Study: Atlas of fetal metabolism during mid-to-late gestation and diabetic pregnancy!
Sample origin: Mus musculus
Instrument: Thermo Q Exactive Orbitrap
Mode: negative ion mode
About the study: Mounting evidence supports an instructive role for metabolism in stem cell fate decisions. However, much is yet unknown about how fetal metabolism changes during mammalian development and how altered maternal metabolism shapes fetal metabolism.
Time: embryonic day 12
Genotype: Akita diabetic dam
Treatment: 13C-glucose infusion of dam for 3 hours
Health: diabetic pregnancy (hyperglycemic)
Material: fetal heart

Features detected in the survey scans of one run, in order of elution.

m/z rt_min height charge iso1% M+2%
182.993 0.43 3.0e4 - - -
166.060 0.49 2.6e4 - - -
172.060 0.49 7.0e3 - - -
160.075 0.55 7.0e3 - - -
167.052 0.60 2.9e4 - - -
184.952 0.66 2.5e4 - - -
312.913 0.66 8.3e3 - - -
408.168 0.66 7.5e3 - - -
110.060 0.72 7.2e3 - - -
182.938 0.77 4.9e4 - - -
184.986 0.77 3.5e4 - - -
166.032 0.77 2.0e4 - - -
166.064 0.77 1.9e4 - - -
182.942 0.77 1.4e4 - - -
194.081 0.83 8.5e3 - - -
244.170 0.83 7.4e3 - - -
182.998 0.88 2.2e4 - - -
184.926 0.88 1.0e4 - - -
313.014 0.88 8.3e3 - - -
182.980 0.94 3.8e4 - - -
166.060 0.94 2.6e4 - - -
166.068 0.94 1.2e4 - - -
184.977 0.94 1.1e4 - - -
184.943 0.94 1.0e4 - - -
153.091 1.00 7.6e3 - - -
166.025 1.05 8.4e3 - - -
343.062 1.17 8.3e3 - - -
83.024 1.22 8.3e3 - - -
166.075 1.28 3.5e4 - - -
166.028 1.28 3.2e4 - - -
184.986 1.28 2.8e4 - - -
184.931 1.28 2.4e4 - - -
72.590 1.43 1.0e5 - - -
678.294 1.48 1.9e5 - - -
325.117 1.48 1.8e5 - - -
441.251 1.48 1.8e5 - - -
279.162 1.48 1.3e5 - - -
77.589 1.48 1.3e5 - - -
375.310 1.48 1.2e5 - - -
79.955 1.48 9.9e4 - - -
91.243 1.52 1.9e5 - - -
277.143 1.52 1.8e5 - - -
295.264 1.52 1.7e5 - - -
510.284 1.52 1.7e5 - - -
262.094 1.52 1.7e5 - - -
77.477 1.52 1.4e5 - - -
367.230 1.57 1.6e5 - - -
249.149 1.57 1.5e5 - - -
226.193 1.57 1.2e5 - - -
723.514 1.61 1.9e5 - - -
341.269 1.61 1.6e5 - - -
252.233 1.66 1.8e5 - - -
463.164 1.66 1.8e5 - - -
221.153 1.66 1.6e5 - - -
209.153 1.66 1.5e5 - - -
70.317 1.66 1.2e5 - - -
119.049 1.66 1.1e5 - - -
429.154 1.71 1.9e5 - - -
290.212 1.71 1.8e5 - - -
115.002 1.71 1.7e5 - - -
478.292 1.71 1.6e5 - - -
326.232 1.75 1.9e5 - - -
436.282 1.75 1.8e5 - - -
201.123 1.75 1.5e5 - - -
149.023 1.75 1.4e5 - - -
125.096 1.75 1.2e5 - - -
332.676 1.75 1.2e5 - - -
184.133 1.80 1.5e5 - - -
395.273 1.80 1.4e5 - - -
409.234 1.80 1.3e5 - - -
150.947 1.85 1.4e5 - - -
245.138 1.85 1.3e5 - - -
225.006 1.89 1.9e5 - - -
229.107 1.89 1.1e5 - - -
153.091 1.89 1.0e5 - - -
229.154 1.94 1.9e5 - - -
149.059 1.94 1.9e5 - - -
194.987 1.94 1.8e5 - - -
175.096 1.94 1.7e5 - - -
280.385 1.94 1.7e5 - - -
156.101 1.94 1.6e5 - - -
213.076 1.94 1.6e5 - - -
241.107 1.94 1.4e5 - - -
240.123 1.94 1.3e5 - - -
211.096 1.94 1.2e5 - - -
239.091 1.94 1.2e5 - - -
167.070 1.94 1.2e5 - - -
238.108 1.94 1.0e5 - - -
201.076 1.98 1.9e5 - - -
257.138 1.98 1.8e5 - - -
243.123 1.98 1.8e5 - - -
233.102 1.98 1.7e5 - - -
169.013 1.98 1.5e5 - - -
259.118 1.98 1.5e5 - - -
271.154 1.98 1.4e5 - - -
127.038 1.98 1.4e5 - - -
140.070 1.98 1.3e5 - - -
197.081 1.98 1.3e5 - - -
227.091 1.98 9.9e4 - - -
171.011 2.03 1.0e5 - - -
